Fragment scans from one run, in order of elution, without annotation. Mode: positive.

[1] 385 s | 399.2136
106.0749 (19), 117.0688 (20), 119.0823 (25), 121.0713 (21), 155.1040 (20), 156.1095 (18), 158.1028 (18), 159.1203 (21), 167.1066 (18), 185.1158 (19), 189.1236 (23), 195.0968 (18), 195.1317 (47), 202.1086 (19), 205.0164 (20), 209.0802 (19), 219.1349 (18), 223.1313 (25), 247.1017 (22), 263.1314 (25), 263.1624 (38), 265.1741 (22), 271.1568 (26), 276.1279 (20), 281.1727 (100), 300.1986 (23), 317.2089 (29), 321.1844 (20), 333.1512 (23), 335.2208 (23), 335.2558 (21), 336.2477 (18), 342.2140 (28), 363.2545 (21), 397.1956 (19), 399.2150 (63)

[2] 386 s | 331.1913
52.9557 (9), 53.0455 (9), 99.0783 (8), 105.0647 (10), 117.0688 (8), 120.0551 (9), 129.0632 (8), 131.0524 (10), 132.0560 (9), 141.0675 (7), 145.0642 (8), 146.0753 (8), 159.0809 (14), 160.0533 (8), 165.0876 (14), 167.0802 (15), 173.0556 (14), 173.1316 (8), 204.1197 (7), 215.1415 (22), 217.1225 (8), 219.1416 (8), 239.1419 (7), 243.0419 (10), 243.1366 (51), 244.1387 (12), 244.1882 (8), 252.0634 (9), 266.2042 (9), 285.1451 (47), 286.0379 (8), 286.1486 (7), 287.1667 (8), 289.1195 (7), 329.2086 (47), 331.1900 (100)

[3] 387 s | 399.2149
84.8969 (31), 111.0831 (30), 119.0758 (33), 131.0936 (43), 141.0888 (31), 156.0772 (35), 162.0639 (33), 167.1029 (44), 169.0548 (35), 182.1044 (30), 186.1310 (38), 187.1044 (30), 192.0893 (37), 195.1395 (87), 219.1392 (79), 233.0471 (35), 233.0957 (45), 249.2212 (34), 255.1346 (51), 263.1237 (46), 263.1602 (33), 281.1717 (67), 295.1577 (36), 303.1573 (30), 317.2141 (70), 319.2202 (90), 321.2423 (34), 335.2205 (36), 341.2022 (30), 357.2019 (40), 357.2466 (52), 358.2108 (31), 364.2498 (35), 374.1214 (35), 397.2035 (65), 399.2134 (100)

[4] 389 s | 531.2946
107.0486 (11), 125.0608 (10), 135.1199 (10), 143.0672 (11), 147.0777 (10), 209.0828 (10), 217.0749 (17), 226.9557 (11), 232.0755 (9), 233.1154 (11), 243.1440 (10), 251.1286 (9), 254.1307 (9), 259.9830 (10), 289.1225 (10), 299.0889 (9), 309.1261 (11), 313.2093 (9), 319.1406 (9), 320.1583 (12), 358.2475 (10), 359.2235 (33), 361.1931 (9), 366.1717 (14), 386.2049 (9), 391.2040 (10), 402.6515 (10), 436.1952 (9), 445.3376 (10), 466.1905 (12), 472.2002 (11), 499.3690 (11), 516.3090 (12), 529.2698 (21), 529.3209 (15), 531.2952 (100)

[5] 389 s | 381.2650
93.0681 (14), 107.0454 (17), 107.0857 (18), 109.1012 (16), 111.0802 (16), 117.0686 (19), 121.0624 (17), 125.0948 (17), 133.0986 (16), 135.0798 (18), 155.1037 (17), 159.1116 (21), 171.1233 (15), 177.1279 (15), 205.1229 (27), 206.1251 (16), 217.1203 (18), 219.1381 (18), 225.1259 (15), 235.1333 (72), 239.1250 (18), 247.1295 (14), 251.1628 (15), 265.1733 (14), 275.1986 (20), 281.1738 (100), 282.1808 (27), 296.1942 (14), 299.1972 (23), 303.2271 (15), 317.2118 (35), 335.2208 (28), 336.2212 (14), 363.2516 (97), 379.2487 (15), 381.2620 (25)

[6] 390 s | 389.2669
111.0494 (6), 124.9918 (4), 139.0370 (5), 147.0728 (4), 149.0247 (5), 160.1134 (5), 163.0736 (5), 169.1037 (4), 184.9948 (5), 189.0667 (6), 199.0921 (5), 206.0690 (6), 223.1012 (5), 231.0124 (4), 235.1296 (4), 240.9887 (4), 253.1575 (6), 257.2176 (4), 261.1459 (4), 263.1923 (5), 265.1754 (4), 284.1589 (6), 301.1058 (5), 302.1774 (4), 319.2378 (6), 323.1388 (6), 327.1871 (5), 331.1411 (5), 343.1493 (4), 353.1948 (6), 371.1971 (5), 375.2150 (5), 387.1676 (4), 387.2451 (15), 387.6964 (5), 389.2643 (100)

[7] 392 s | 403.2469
119.1168 (4), 145.1039 (4), 147.0414 (4), 151.0652 (5), 177.0977 (4), 179.1377 (5), 193.0889 (5), 201.1192 (4), 206.0462 (4), 210.9778 (5), 213.1661 (6), 219.0979 (5), 225.1601 (4), 228.1896 (5), 229.1204 (11), 255.1724 (5), 261.1076 (4), 267.1267 (5), 273.1086 (7), 275.0800 (4), 287.1587 (8), 308.6783 (5), 314.6585 (4), 322.1627 (5), 328.2247 (4), 330.1711 (5), 341.1978 (5), 373.2474 (8), 379.2312 (5), 383.0742 (5), 383.1875 (4), 383.2846 (5), 385.2317 (8), 386.2357 (8), 401.2286 (71), 403.2432 (100)

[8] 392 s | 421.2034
117.0729 (11), 135.0389 (8), 139.1144 (9), 147.0849 (9), 147.1186 (9), 173.0946 (9), 175.1062 (9), 180.0873 (9), 182.0612 (9), 188.1046 (11), 195.1242 (9), 196.0595 (10), 201.1361 (8), 206.9270 (8), 207.0616 (9), 213.0993 (9), 214.0242 (10), 235.1315 (15), 239.0615 (10), 250.0627 (36), 255.0007 (10), 264.0777 (8), 265.0855 (42), 266.0901 (10), 269.1245 (9), 270.3242 (9), 334.1940 (11), 341.2079 (38), 342.2119 (30), 355.1830 (12), 356.1833 (15), 387.2419 (9), 419.1856 (13), 419.2401 (26), 419.2764 (33), 421.1995 (100)

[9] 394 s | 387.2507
93.0673 (8), 128.0680 (8), 143.0834 (11), 150.0495 (8), 165.0904 (9), 167.0808 (8), 178.0474 (8), 181.0825 (10), 184.9950 (9), 200.1243 (8), 201.0009 (8), 216.0237 (8), 217.1221 (8), 219.0738 (8), 237.1178 (9), 238.1487 (8), 243.1442 (8), 270.1642 (9), 273.1165 (13), 276.1344 (8), 294.1736 (9), 297.1270 (8), 303.1819 (8), 325.1535 (9), 329.2428 (8), 331.1669 (11), 345.1176 (9), 354.3782 (8), 361.6917 (9), 371.2307 (10), 377.1223 (9), 384.2084 (8), 385.1961 (18), 385.2073 (22), 385.2341 (43), 387.2487 (100)

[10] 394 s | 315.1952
111.0391 (8), 123.0822 (8), 127.0745 (37), 129.0656 (6), 133.0658 (7), 145.0646 (8), 150.0594 (7), 157.0958 (8), 165.1340 (7), 173.0584 (9), 179.0923 (7), 182.0731 (8), 189.1410 (8), 193.0948 (7), 200.1667 (7), 201.0970 (7), 205.1933 (7), 210.0975 (7), 215.1862 (7), 229.1640 (12), 231.0220 (7), 237.0751 (7), 243.1730 (16), 244.1658 (7), 251.1068 (8), 253.1616 (11), 257.2181 (7), 269.1578 (15), 271.1709 (9), 273.1496 (7), 275.9726 (8), 277.1808 (8), 289.2156 (12), 306.7134 (7), 313.1758 (100), 315.1922 (86)

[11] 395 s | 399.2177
125.0187 (27), 137.0928 (32), 141.0534 (26), 151.1121 (31), 153.1299 (30), 155.0570 (36), 157.0660 (29), 165.0522 (51), 171.0768 (33), 179.1408 (30), 181.0773 (26), 187.0773 (40), 191.0784 (30), 197.1567 (30), 203.0407 (36), 207.1079 (31), 217.0967 (26), 243.1030 (43), 257.1830 (34), 261.1561 (26), 263.1024 (26), 270.0925 (30), 271.1402 (28), 273.1175 (30), 275.1995 (26), 301.1686 (29), 302.1642 (35), 315.1622 (33), 316.1827 (34), 319.2206 (45), 321.2139 (26), 333.2312 (26), 335.2289 (32), 380.2444 (27), 384.2212 (26), 399.2160 (100)

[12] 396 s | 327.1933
92.0543 (3), 125.0942 (4), 152.0626 (4), 161.1326 (4), 163.1118 (3), 167.1142 (4), 169.1111 (4), 170.9984 (3), 173.0921 (3), 185.1178 (3), 205.1046 (4), 221.1140 (3), 227.1957 (4), 230.2509 (4), 236.1532 (3), 242.1953 (4), 252.2085 (5), 267.1269 (3), 269.1870 (3), 275.2014 (10), 279.0690 (3), 280.1639 (3), 281.2443 (5), 285.2758 (6), 286.3070 (9), 293.2067 (21), 294.2149 (7), 297.2263 (4), 299.1027 (3), 306.6711 (4), 307.2179 (6), 310.1384 (3), 312.1289 (4), 325.1783 (15), 325.2123 (10), 327.1919 (100)

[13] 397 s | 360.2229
109.0305 (11), 109.0659 (11), 111.0851 (12), 128.0611 (12), 135.0853 (11), 141.0650 (11), 149.0894 (11), 151.0751 (11), 163.0762 (10), 165.0545 (10), 167.0679 (11), 173.1838 (10), 175.1459 (11), 187.0715 (10), 213.1634 (11), 217.1161 (15), 239.1648 (10), 247.0295 (10), 247.1390 (13), 251.1854 (12), 260.0986 (11), 265.9799 (10), 270.1073 (10), 288.8350 (11), 299.1991 (15), 308.1332 (11), 313.1728 (11), 317.2036 (10), 318.2098 (10), 330.1533 (10), 331.1956 (11), 339.1979 (11), 343.2232 (15), 357.2089 (13), 358.2050 (29), 360.2241 (100)

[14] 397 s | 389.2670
149.0214 (5), 156.0522 (7), 156.1417 (5), 163.0203 (8), 163.0737 (5), 167.9849 (5), 171.0635 (6), 179.0659 (6), 193.0088 (5), 195.1076 (6), 197.1032 (7), 201.0149 (6), 207.1018 (8), 217.1718 (5), 245.0938 (6), 260.0954 (5), 261.1075 (6), 280.1406 (5), 283.0329 (6), 288.0710 (5), 299.1165 (5), 301.0610 (6), 301.1335 (7), 304.1481 (5), 308.1541 (7), 312.8713 (5), 316.1079 (5), 321.1812 (5), 328.1996 (6), 331.0869 (5), 371.2240 (11), 374.2448 (11), 386.2485 (6), 387.2141 (15), 387.2495 (38), 389.2642 (100)

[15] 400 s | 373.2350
123.1166 (6), 149.1319 (6), 151.0729 (4), 155.0842 (5), 165.0931 (5), 167.1067 (4), 169.9930 (4), 171.0794 (5), 191.1059 (4), 192.0977 (4), 201.0462 (6), 203.0520 (5), 207.1050 (6), 217.0773 (6), 223.1046 (5), 227.1420 (5), 235.1697 (5), 243.1010 (5), 255.1252 (5), 275.1994 (5), 287.0555 (5), 287.1230 (4), 287.2039 (5), 288.1255 (5), 289.0959 (6), 293.1404 (5), 305.3694 (6), 311.1913 (6), 327.1590 (5), 335.2544 (5), 340.1811 (5), 344.1757 (7), 345.6913 (7), 354.3373 (5), 371.2119 (10), 373.2355 (100)

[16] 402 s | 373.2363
99.0454 (2), 123.0812 (3), 127.1036 (2), 137.0658 (2), 149.1319 (3), 153.0855 (2), 164.0539 (2), 167.9851 (2), 178.1245 (2), 185.1629 (3), 209.1318 (2), 217.0829 (8), 217.1222 (3), 217.1427 (2), 221.1941 (2), 234.1331 (3), 235.1396 (2), 255.1696 (6), 283.0131 (2), 289.1703 (2), 297.2300 (2), 299.1272 (3), 303.1089 (2), 304.1601 (3), 311.1651 (3), 317.1140 (2), 327.1805 (2), 343.1757 (3), 353.1991 (2), 354.1761 (3), 363.2000 (3), 370.6954 (3), 371.1628 (4), 371.1773 (3), 371.2102 (4), 373.2327 (100)

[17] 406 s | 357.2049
57.0481 (2), 117.0708 (2), 165.0878 (1), 168.7959 (2), 175.1038 (1), 179.0659 (1), 193.0973 (2), 195.0771 (2), 197.1173 (1), 207.1019 (2), 219.1032 (1), 225.1219 (4), 231.1366 (2), 233.0066 (2), 233.0864 (2), 239.1324 (2), 269.1144 (5), 274.1303 (2), 277.1472 (2), 278.0492 (1), 280.1340 (2), 284.1490 (2), 287.8448 (2), 309.2435 (2), 310.2389 (2), 311.1675 (2), 311.1927 (2), 313.1758 (1), 322.2451 (3), 330.1461 (2), 331.1631 (2), 341.3343 (2), 355.1817 (3), 355.2339 (2), 355.2808 (12), 357.2037 (100)

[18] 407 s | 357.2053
124.9875 (5), 129.0565 (5), 139.1076 (4), 142.0361 (5), 152.1144 (4), 160.0181 (4), 169.0652 (4), 177.0901 (5), 190.0727 (5), 199.0784 (5), 204.0743 (5), 204.7943 (5), 205.0849 (4), 205.1163 (4), 211.0332 (4), 218.0852 (4), 225.1265 (6), 239.1078 (5), 241.1161 (8), 257.1120 (4), 269.1146 (15), 270.1234 (13), 271.1164 (4), 273.1956 (5), 277.2437 (5), 289.1872 (5), 309.1301 (5), 311.1912 (4), 317.2452 (5), 337.2762 (5), 340.2075 (5), 340.3169 (5), 341.2354 (4), 355.1826 (6), 355.2774 (21), 357.2024 (100)

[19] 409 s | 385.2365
136.1143 (2), 149.0588 (2), 177.1110 (2), 186.0684 (2), 187.0388 (2), 188.0009 (3), 195.0020 (2), 198.0320 (2), 205.1131 (3), 223.0567 (2), 225.1572 (2), 229.1197 (3), 233.0711 (3), 234.0475 (2), 241.1124 (3), 243.0292 (2), 245.0533 (2), 275.2221 (2), 290.1760 (2), 291.1091 (3), 296.1360 (2), 302.1498 (2), 309.2030 (3), 310.2084 (4), 311.1521 (3), 319.1655 (2), 334.2058 (2), 339.1974 (3), 341.1614 (2), 343.0904 (3), 349.2746 (3), 368.6897 (2), 371.2316 (2), 383.1795 (2), 383.2209 (13), 385.2339 (100)

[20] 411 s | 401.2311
125.0897 (9), 149.0587 (9), 155.1037 (10), 156.9919 (9), 165.0953 (9), 167.0755 (8), 189.1214 (12), 191.0670 (9), 192.1166 (10), 212.0372 (10), 213.1661 (8), 219.1029 (9), 240.1860 (10), 245.1840 (9), 255.0992 (15), 278.2415 (12), 285.1461 (8), 301.1405 (24), 302.1427 (9), 303.0498 (11), 315.1565 (10), 321.2440 (13), 330.1386 (8), 337.7253 (10), 341.8416 (8), 347.2576 (9), 359.1030 (9), 377.2146 (9), 382.7237 (10), 384.2983 (10), 386.2556 (9), 387.6924 (9), 399.2147 (9), 399.2751 (13), 399.2981 (10), 401.2289 (100)

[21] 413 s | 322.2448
118.0722 (33), 123.0811 (39), 130.0758 (28), 133.0963 (30), 142.0762 (30), 148.0787 (28), 152.0602 (25), 164.8935 (27), 165.1261 (26), 171.0844 (28), 172.1220 (28), 173.0110 (34), 178.0261 (33), 183.0698 (33), 186.0928 (26), 188.1266 (28), 192.1526 (25), 193.0918 (35), 200.1186 (24), 208.1084 (31), 221.1169 (26), 221.1613 (33), 228.1868 (27), 237.1340 (33), 238.1578 (28), 245.1905 (39), 250.1015 (33), 254.1213 (28), 257.1859 (25), 259.1430 (37), 274.1929 (25), 294.1324 (32), 304.1598 (26), 320.1982 (31), 320.2272 (56), 322.2429 (100)

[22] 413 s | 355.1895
103.0909 (4), 107.0486 (6), 119.0820 (4), 123.0390 (4), 135.1129 (3), 138.1208 (4), 155.0888 (4), 160.9910 (4), 163.1472 (4), 174.0806 (5), 185.0569 (4), 187.1503 (4), 191.1027 (3), 196.0845 (4), 196.1319 (5), 198.1159 (3), 231.0486 (4), 245.1902 (3), 263.2051 (3), 267.1592 (4), 291.0409 (3), 293.1397 (4), 293.2128 (4), 309.2344 (5), 312.1286 (4), 317.1330 (4), 317.2073 (4), 317.3402 (4), 331.3040 (3), 334.2776 (4), 336.2382 (3), 337.2206 (3), 348.7129 (4), 353.1682 (27), 353.3742 (4), 355.1874 (100)

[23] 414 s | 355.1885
119.0820 (3), 121.0688 (3), 123.1140 (3), 131.0844 (3), 152.0624 (3), 153.1275 (4), 155.1086 (3), 156.0693 (3), 161.0566 (3), 183.0641 (3), 184.0645 (3), 187.0876 (3), 195.0879 (3), 199.9606 (3), 206.9898 (3), 211.0933 (3), 235.1171 (3), 236.2691 (3), 245.1869 (3), 255.0995 (3), 256.1013 (3), 262.1952 (3), 266.3009 (3), 277.1786 (3), 278.1748 (3), 291.2384 (3), 292.2031 (4), 293.2090 (3), 294.2992 (3), 307.2136 (3), 309.2062 (3), 320.2220 (3), 335.2169 (4), 353.1724 (15), 353.3951 (3), 355.1861 (100)

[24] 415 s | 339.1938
95.0883 (7), 99.0788 (6), 107.0856 (6), 129.0660 (7), 135.0737 (7), 135.1151 (6), 147.1198 (6), 164.1147 (6), 167.0779 (7), 175.0034 (7), 193.1081 (7), 194.1189 (6), 205.0815 (6), 206.1288 (7), 221.1254 (7), 230.1599 (7), 237.1418 (7), 245.1932 (7), 245.2377 (6), 247.2168 (6), 255.1785 (13), 256.1650 (6), 259.1585 (6), 263.2178 (8), 273.1356 (7), 275.1939 (13), 276.2297 (6), 293.2119 (38), 294.2140 (11), 295.1808 (7), 303.1951 (6), 321.2382 (7), 324.3632 (6), 337.1980 (6), 337.2289 (6), 339.1911 (100)

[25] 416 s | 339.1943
97.0626 (2), 105.0645 (2), 123.1120 (2), 125.0931 (2), 133.0979 (2), 135.1176 (2), 141.0839 (2), 143.0695 (2), 145.0978 (2), 157.9499 (2), 159.1152 (4), 173.1156 (2), 175.0062 (2), 175.1080 (3), 179.1058 (2), 185.0895 (2), 188.0773 (2), 209.1116 (2), 215.1409 (3), 221.1346 (2), 231.1451 (2), 232.0785 (2), 237.1114 (2), 245.1913 (3), 255.1761 (5), 261.1846 (2), 273.1799 (2), 281.1516 (2), 293.2092 (26), 294.2137 (8), 301.6898 (2), 304.2464 (2), 311.1766 (2), 316.1481 (2), 321.2384 (4), 339.1929 (100)

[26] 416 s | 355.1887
101.0020 (8), 110.0303 (5), 121.0974 (8), 139.0792 (7), 143.0862 (5), 151.1387 (5), 161.1300 (7), 170.0601 (7), 171.0634 (6), 179.0685 (5), 187.1069 (5), 189.1208 (6), 199.0191 (5), 213.9864 (5), 217.0221 (5), 221.0458 (5), 227.1416 (5), 247.1921 (6), 255.1025 (7), 257.1474 (5), 261.1010 (5), 283.1761 (6), 293.1432 (5), 294.2082 (11), 308.2344 (5), 309.1401 (6), 309.2031 (5), 310.0646 (7), 314.1539 (6), 323.2426 (6), 331.3005 (5), 337.1148 (8), 338.3799 (6), 347.1946 (7), 353.1740 (21), 355.1864 (100)

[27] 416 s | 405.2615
129.0563 (10), 142.9791 (12), 146.0680 (11), 147.0414 (10), 167.9694 (8), 181.0716 (10), 187.1055 (9), 193.0862 (9), 207.1104 (8), 208.1371 (9), 211.0993 (10), 220.1087 (9), 221.1139 (9), 229.1256 (10), 233.1440 (9), 248.1035 (9), 250.0385 (9), 264.0551 (9), 271.1659 (9), 275.2088 (10), 277.1386 (17), 297.1472 (9), 299.0888 (8), 307.0615 (9), 315.1525 (17), 317.1718 (11), 327.1943 (10), 357.2010 (9), 363.1159 (10), 389.2091 (11), 390.1890 (14), 396.2036 (8), 402.2484 (10), 403.2437 (33), 403.2768 (19), 405.2592 (100)

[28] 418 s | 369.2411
103.0486 (7), 140.9611 (7), 152.9820 (7), 163.0051 (7), 171.0271 (7), 176.9814 (6), 189.0504 (7), 189.9655 (8), 209.1204 (6), 215.0739 (6), 221.1554 (6), 258.0260 (6), 258.2755 (6), 271.1890 (8), 272.1338 (6), 281.0642 (7), 287.1598 (9), 287.2018 (6), 289.1802 (8), 291.1500 (6), 295.8828 (7), 298.7587 (6), 303.2372 (6), 304.1494 (6), 305.2177 (8), 309.1971 (7), 325.1385 (9), 327.1874 (6), 327.2270 (6), 331.2609 (6), 339.1866 (7), 349.1855 (8), 367.1857 (9), 367.2210 (7), 367.2786 (29), 369.2373 (100)

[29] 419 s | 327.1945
97.0628 (6), 101.0001 (4), 117.0671 (4), 119.0953 (4), 123.1165 (4), 124.1190 (4), 128.1153 (4), 133.0115 (4), 133.0964 (4), 135.0807 (4), 141.1242 (4), 155.0024 (5), 162.1322 (4), 163.1475 (4), 173.1342 (4), 185.1304 (7), 213.0764 (6), 214.1032 (5), 226.1620 (4), 247.1542 (4), 249.1803 (6), 250.8892 (4), 259.1303 (4), 261.1495 (4), 269.2294 (4), 277.1573 (4), 279.2580 (4), 281.2463 (4), 283.2001 (5), 286.1321 (4), 286.1541 (4), 287.3218 (4), 296.1432 (5), 318.2065 (4), 318.7109 (4), 327.1926 (100)

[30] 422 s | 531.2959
115.0533 (9), 127.1126 (11), 133.0873 (12), 143.0737 (9), 157.0984 (10), 201.1620 (9), 206.1295 (10), 208.0973 (9), 213.0736 (11), 215.0771 (9), 231.1055 (9), 236.0771 (9), 247.0862 (9), 272.1172 (12), 299.2030 (9), 301.1372 (12), 303.2326 (10), 313.1500 (12), 320.2281 (9), 341.2073 (9), 342.1995 (12), 343.2201 (15), 387.6541 (9), 389.2703 (10), 401.1879 (10), 449.2237 (9), 453.2740 (11), 472.3179 (10), 481.8470 (10), 505.1954 (9), 513.2820 (19), 515.2884 (14), 528.2930 (14), 529.3130 (29), 529.3484 (35), 531.2971 (100)

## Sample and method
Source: Cyanobacteria
Mass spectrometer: maXis
Preparation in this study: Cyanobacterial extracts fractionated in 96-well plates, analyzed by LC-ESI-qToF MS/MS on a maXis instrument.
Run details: method: LC-ESI-qToF MS/MS, maXis
Study: Cyanobacteria
MassIVE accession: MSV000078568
